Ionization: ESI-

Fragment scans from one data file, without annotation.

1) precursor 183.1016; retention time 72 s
[94.9158, 100]  [138.9645, 9]  [139.1116, 45]  [183.1020, 33]

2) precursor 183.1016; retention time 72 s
[94.9157, 9]  [111.0799, 1]  [123.0799, 2]  [137.0958, 9]  [138.9636, 1]  [139.1115, 73]  [157.1221, 3]  [183.1016, 100]

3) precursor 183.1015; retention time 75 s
[111.0800, 1]  [123.0799, 1]  [137.0959, 5]  [139.1115, 46]  [139.1372, 1]  [153.0906, 1]  [157.1225, 1]  [183.1017, 100]

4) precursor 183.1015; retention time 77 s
[94.9156, 1]  [111.0803, 2]  [123.0802, 3]  [137.0959, 10]  [139.1115, 81]  [157.1218, 3]  [183.1016, 100]

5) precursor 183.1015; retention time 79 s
[68.0713, 2]  [94.9155, 17]  [99.8774, 2]  [109.0645, 3]  [111.0799, 7]  [123.0800, 10]  [137.0961, 24]  [139.1115, 100]  [157.1228, 3]  [183.1017, 56]

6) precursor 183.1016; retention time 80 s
[94.9158, 4]  [111.0803, 2]  [123.0802, 2]  [137.0961, 9]  [139.1115, 79]  [157.1218, 3]  [183.1016, 100]

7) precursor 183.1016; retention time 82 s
[94.9156, 3]  [111.0800, 1]  [123.0803, 1]  [137.0960, 4]  [138.9054, 1]  [139.1115, 40]  [157.1220, 2]  [183.1016, 100]

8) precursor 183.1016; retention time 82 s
[57.9745, 9]  [94.9158, 75]  [123.0795, 10]  [137.0955, 12]  [139.1115, 100]  [183.1013, 71]

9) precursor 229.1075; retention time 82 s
[122.9687, 13]  [137.9404, 14]  [138.9633, 100]  [139.1118, 12]  [154.9582, 61]  [182.9532, 55]  [183.1018, 50]  [221.2243, 20]

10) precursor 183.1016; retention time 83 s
[57.9744, 9]  [94.9156, 100]  [137.0959, 14]  [139.1116, 93]  [154.9584, 11]  [183.1010, 61]

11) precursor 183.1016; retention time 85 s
[73.9517, 1]  [94.9158, 28]  [137.0960, 9]  [138.8688, 2]  [138.9055, 2]  [138.9636, 2]  [139.1116, 75]  [141.0009, 2]  [147.9252, 1]  [157.1219, 2]  [183.1018, 100]

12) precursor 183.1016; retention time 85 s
[94.9155, 100]  [137.0959, 15]  [139.1113, 72]  [154.9587, 15]  [180.2198, 8]  [183.1019, 33]

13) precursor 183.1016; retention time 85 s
[57.9742, 1]  [94.9156, 9]  [123.0801, 1]  [131.9460, 1]  [137.0956, 4]  [138.8690, 1]  [138.9058, 4]  [138.9643, 1]  [139.1115, 37]  [153.0891, 1]  [157.1216, 1]  [183.1015, 100]

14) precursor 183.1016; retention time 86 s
[57.9744, 1]  [82.9675, 1]  [94.9157, 11]  [137.0960, 2]  [138.8690, 1]  [138.9056, 5]  [138.9639, 1]  [139.1116, 38]  [157.1225, 1]  [183.1017, 100]

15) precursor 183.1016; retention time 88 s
[57.9746, 1]  [58.9596, 1]  [94.9157, 13]  [137.0962, 4]  [138.8686, 1]  [138.9055, 5]  [138.9642, 1]  [139.1115, 36]  [157.1217, 1]  [183.1017, 100]

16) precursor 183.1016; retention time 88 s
[94.9156, 52]  [137.0960, 10]  [138.9051, 3]  [138.9628, 4]  [139.1115, 71]  [183.1016, 100]

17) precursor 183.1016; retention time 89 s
[84.0068, 9]  [94.9156, 100]  [139.1110, 46]  [154.9576, 17]  [183.1026, 12]

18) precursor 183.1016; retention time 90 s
[56.0767, 7]  [57.9744, 10]  [61.9875, 6]  [81.8722, 7]  [94.9156, 100]  [136.8199, 9]  [139.1118, 17]

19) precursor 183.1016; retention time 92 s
[69.9299, 4]  [80.1080, 4]  [94.9157, 72]  [137.0960, 7]  [138.9055, 5]  [139.1115, 83]  [140.9993, 5]  [183.1019, 100]

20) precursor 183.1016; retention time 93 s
[94.9158, 100]  [137.0963, 12]  [139.1112, 21]  [154.9581, 15]

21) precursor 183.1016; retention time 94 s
[94.9157, 77]  [116.0286, 5]  [138.9057, 15]  [138.9632, 10]  [139.1116, 61]  [183.1017, 100]

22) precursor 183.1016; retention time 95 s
[63.9614, 9]  [93.8804, 7]  [94.9157, 100]  [139.1116, 8]  [154.9591, 11]  [183.1013, 8]

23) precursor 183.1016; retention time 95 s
[94.9155, 39]  [138.8689, 2]  [138.9053, 16]  [138.9633, 4]  [139.1113, 41]  [183.1014, 100]

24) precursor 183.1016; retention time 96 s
[94.9157, 100]  [138.9046, 11]  [138.9643, 7]  [139.1117, 64]  [183.1018, 88]

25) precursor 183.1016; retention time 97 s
[94.9159, 100]  [106.9263, 7]  [139.1110, 10]  [183.1005, 11]

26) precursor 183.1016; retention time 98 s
[57.9743, 6]  [94.9156, 100]  [138.9057, 13]  [138.9631, 7]  [139.1119, 52]  [183.1015, 77]

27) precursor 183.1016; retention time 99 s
[88.8781, 8]  [94.9158, 100]  [139.1122, 9]  [154.9587, 16]

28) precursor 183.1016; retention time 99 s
[79.9922, 4]  [94.9156, 39]  [138.8683, 5]  [138.9054, 19]  [138.9626, 4]  [139.1109, 33]  [166.1700, 3]  [175.1495, 3]  [183.1017, 100]

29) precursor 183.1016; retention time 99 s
[94.9157, 100]  [138.9057, 11]  [139.1117, 58]  [183.1015, 79]

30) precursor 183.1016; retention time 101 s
[61.8938, 5]  [68.0158, 5]  [94.9156, 100]  [139.1121, 37]  [140.9994, 6]  [183.1018, 51]
